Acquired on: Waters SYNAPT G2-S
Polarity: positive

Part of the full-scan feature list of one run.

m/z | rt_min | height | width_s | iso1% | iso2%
218.937 | 0.16 | 2.0e2 | 12 | - | -
280.872 | 0.16 | 1.3e2 | 12 | - | -
294.920 | 0.16 | 1.2e2 | 16 | - | -
232.950 | 0.16 | 1.2e2 | 15 | - | -
256.895 | 0.16 | 1.0e2 | 7 | - | -
246.862 | 0.16 | 9.2e1 | 12 | - | -
181.986 | 0.16 | 8.8e1 | 15 | - | -
193.942 | 0.16 | 8.8e1 | 9 | - | -
154.979 | 0.16 | 8.2e1 | 11 | - | -
232.929 | 0.19 | 1.2e2 | 15 | - | -
132.981 | 0.21 | 2.0e2 | 7 | - | -
173.133 | 0.21 | 1.8e2 | 9 | - | -
190.943 | 0.23 | 1.6e2 | 5 | - | -
213.160 | 0.23 | 1.2e2 | 6 | - | -
300.895 | 0.23 | 7.5e1 | 12 | - | -
258.904 | 0.24 | 1.1e2 | 10 | - | -
459.814 | 0.24 | 1.0e2 | 20 | - | -
205.012 | 0.24 | 9.9e1 | 7 | - | -
226.926 | 0.24 | 9.7e1 | 12 | - | -
118.966 | 0.24 | 9.0e1 | 7 | - | -
172.972 | 0.26 | 1.4e2 | 9 | - | -
210.934 | 0.26 | 1.3e2 | 10 | - | -
185.003 | 0.26 | 9.7e1 | 11 | - | -
233.070 | 0.26 | 9.6e1 | 17 | - | -
197.919 | 0.26 | 9.4e1 | 7 | - | -
220.904 | 0.28 | 1.2e2 | 26 | - | -
159.947 | 0.28 | 1.1e2 | 10 | - | -
141.071 | 0.28 | 1.1e2 | 25 | - | -
274.901 | 0.28 | 1.1e2 | 9 | - | -
158.976 | 0.29 | 1.3e2 | 12 | - | -
171.964 | 0.29 | 9.5e1 | 12 | - | -
237.947 | 0.29 | 7.7e1 | 8 | - | -
355.068 | 0.31 | 2.4e2 | 9 | - | -
224.963 | 0.31 | 1.1e2 | 24 | - | -
174.934 | 0.31 | 1.1e2 | 9 | - | -
232.170 | 0.31 | 9.5e1 | 11 | - | -
283.241 | 0.31 | 9.3e1 | 7 | - | -
256.264 | 0.31 | 8.5e1 | 7 | - | -
270.918 | 0.34 | 1.1e2 | 22 | - | -
113.019 | 0.34 | 1.1e2 | 8 | - | -
